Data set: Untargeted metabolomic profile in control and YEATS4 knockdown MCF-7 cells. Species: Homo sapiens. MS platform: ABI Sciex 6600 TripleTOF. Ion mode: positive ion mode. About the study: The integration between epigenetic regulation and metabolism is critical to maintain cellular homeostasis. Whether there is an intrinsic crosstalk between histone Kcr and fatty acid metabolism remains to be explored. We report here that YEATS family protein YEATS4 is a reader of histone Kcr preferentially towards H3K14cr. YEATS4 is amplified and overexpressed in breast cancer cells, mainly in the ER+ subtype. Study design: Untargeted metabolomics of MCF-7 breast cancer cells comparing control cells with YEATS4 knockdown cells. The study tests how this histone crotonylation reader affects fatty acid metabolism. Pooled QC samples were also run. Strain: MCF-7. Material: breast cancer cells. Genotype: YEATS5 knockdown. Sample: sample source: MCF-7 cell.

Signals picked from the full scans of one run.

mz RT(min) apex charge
465.363 3.61 1.6e3 1
288.202 3.61 1.5e3 -
241.008 3.62 7.4e3 -
263.148 3.62 6.0e3 1
361.288 3.62 3.6e3 -
621.328 3.62 2.7e3 1
118.089 3.62 1.6e3 -
363.305 3.62 1.4e3 -
124.090 3.64 7.8e3 -
526.335 3.64 3.1e3 1
496.285 3.64 2.8e3 1
185.171 3.64 2.6e3 1
229.104 3.64 2.3e3 -
414.349 3.64 1.9e3 -
301.020 3.64 1.6e3 -
310.213 3.64 1.5e3 -
339.303 3.65 9.3e3 1
581.331 3.65 1.6e3 1
307.056 3.66 1.0e4 1
253.128 3.66 6.9e3 1
189.013 3.66 4.6e3 -
599.343 3.66 3.7e3 1
120.084 3.66 2.0e3 -
102.935 3.66 1.8e3 -
637.295 3.66 1.5e3 -
528.361 3.66 1.5e3 1
147.085 3.66 1.3e3 -
119.076 3.67 1.1e4 -
298.027 3.67 8.5e3 -
437.053 3.67 8.1e3 -
238.003 3.67 6.5e3 -
439.049 3.67 5.2e3 1
279.031 3.67 4.9e3 -
117.061 3.67 4.4e3 -
328.038 3.67 4.0e3 -
141.014 3.67 3.7e3 -
206.088 3.67 3.5e3 -
350.020 3.67 2.8e3 -
300.025 3.67 2.7e3 -
91.057 3.67 2.3e3 -
456.023 3.67 2.1e3 1
240.001 3.67 1.9e3 -
183.027 3.67 1.8e3 -
281.028 3.67 1.7e3 -
330.036 3.67 1.4e3 -
304.224 3.68 1.4e4 -
351.199 3.68 4.4e3 -
223.116 3.68 4.3e3 -
245.068 3.68 4.0e3 -
158.123 3.68 4.0e3 -
285.064 3.68 2.5e3 -
160.080 3.68 2.4e3 -
459.029 3.68 2.2e3 -
426.010 3.68 1.9e3 1
320.008 3.68 1.5e3 -
337.286 3.68 1.4e3 -
225.077 3.69 1.1e4 1
301.019 3.70 1.8e3 -
245.430 3.71 4.3e3 -
83.012 3.71 3.0e3 -
249.186 3.71 3.0e3 -
313.282 3.71 2.7e3 -
209.085 3.71 2.6e3 -
208.177 3.71 2.2e3 -
85.031 3.71 2.1e3 -
257.084 3.72 9.8e3 -
273.059 3.72 7.4e3 -
535.016 3.72 1.7e3 1
327.020 3.72 1.5e3 -
150.082 3.73 1.2e4 1
311.271 3.73 9.2e3 1
571.313 3.73 4.5e3 1
230.129 3.73 3.9e3 1
609.263 3.73 2.2e3 -
553.299 3.73 2.0e3 -
623.343 3.73 1.4e3 -
621.328 3.73 1.3e3 -
509.182 3.74 1.4e4 1
282.059 3.74 1.3e4 -
583.347 3.74 1.1e4 1
316.998 3.74 8.4e3 1
601.361 3.74 8.3e3 1
302.158 3.74 5.3e3 -
210.996 3.74 4.7e3 1
341.319 3.74 2.5e3 -
639.310 3.74 2.3e3 1
303.156 3.74 2.0e3 -
418.172 3.74 1.7e3 -
95.026 3.74 1.6e3 -
233.158 3.74 1.4e3 -
74.099 3.74 1.4e3 -
396.192 3.75 5.8e3 1
158.122 3.75 4.3e3 -
229.163 3.75 3.8e3 -
378.180 3.75 2.5e3 -
274.176 3.75 1.9e3 -
581.334 3.77 5.3e3 -
599.345 3.77 3.8e3 1
176.044 3.77 2.3e3 -
342.076 3.77 2.3e3 -
429.016 3.78 1.9e3 -
187.033 3.79 1.6e3 -
284.110 3.80 1.9e3 -
253.127 3.80 1.6e3 -
274.985 3.80 1.6e3 -
286.986 3.81 1.0e4 -
555.317 3.81 6.5e3 1
573.329 3.81 3.8e3 1
399.004 3.81 2.1e3 -
455.329 3.81 1.7e3 -
152.075 3.83 2.2e3 -
474.993 3.83 1.5e3 -
326.159 3.84 1.9e3 -
197.135 3.85 2.9e3 -
104.110 3.86 1.1e4 1
83.000 3.86 2.3e3 -
368.993 3.86 2.1e3 1
102.971 3.86 1.6e3 -
159.001 3.88 3.6e3 -
338.981 3.88 2.2e3 -
444.982 3.88 1.9e3 1
304.198 3.88 1.8e3 -
253.127 3.90 1.4e3 -
391.110 3.91 1.0e4 -
248.088 3.91 9.3e3 -
286.584 3.91 6.6e3 -
191.092 3.91 5.9e3 -
266.084 3.91 4.1e3 -
210.057 3.91 2.5e3 -
337.182 3.91 2.3e3 -
564.680 3.91 2.1e3 -
940.281 3.91 1.7e3 -
359.137 3.91 1.5e3 -
611.175 3.93 1.3e4 -
534.211 3.93 1.3e4 1
227.086 3.93 1.2e4 -
93.072 3.93 9.1e3 -
102.049 3.93 8.4e3 -
245.069 3.93 8.3e3 -
387.098 3.93 7.8e3 -
518.234 3.93 7.5e3 1
353.148 3.93 7.4e3 1
119.076 3.93 7.2e3 -
119.723 3.93 6.0e3 -
175.124 3.93 4.6e3 -
115.057 3.93 4.6e3 -
737.248 3.93 4.5e3 1
776.259 3.93 4.5e3 -
105.072 3.93 4.4e3 -
388.102 3.93 4.2e3 -
148.080 3.93 4.1e3 -
291.081 3.93 3.6e3 -
583.681 3.93 3.6e3 2
556.188 3.93 3.6e3 -
509.658 3.93 3.5e3 -
490.148 3.93 3.5e3 -
721.271 3.93 3.4e3 1
623.198 3.93 3.2e3 -
558.249 3.93 3.2e3 -
798.239 3.93 3.1e3 -
603.190 3.93 3.0e3 2
634.212 3.93 2.9e3 1
413.173 3.93 2.9e3 -
407.606 3.93 2.7e3 -
373.119 3.93 2.7e3 -
229.091 3.93 2.5e3 -
216.112 3.93 2.2e3 -
262.085 3.93 1.9e3 -
219.083 3.93 1.6e3 -
248.085 3.94 1.1e4 1
170.065 3.94 1.0e4 -
117.061 3.94 7.7e3 -
650.186 3.94 7.4e3 -
130.068 3.94 7.2e3 -
651.249 3.94 5.2e3 -
143.077 3.94 4.1e3 -
595.201 3.94 3.6e3 2
222.052 3.94 3.4e3 -
613.239 3.94 2.6e3 -
83.012 3.94 2.5e3 -
426.113 3.94 2.5e3 -
469.134 3.94 2.2e3 -
597.261 3.94 2.0e3 -
165.589 3.94 2.0e3 -
837.254 3.94 1.8e3 -
838.252 3.94 1.7e3 -
529.170 3.94 1.5e3 -
616.201 3.94 1.3e3 -
243.053 3.95 1.1e4 -
467.098 3.95 5.3e3 1
430.123 3.95 4.6e3 -
98.073 3.95 1.5e3 -
403.090 3.95 1.5e3 -
537.193 3.95 1.3e3 -
254.145 3.96 1.1e4 1
303.077 3.96 1.0e4 1
362.036 3.96 9.5e3 1
330.135 3.96 9.3e3 1
85.031 3.96 7.5e3 -
195.069 3.96 5.5e3 -
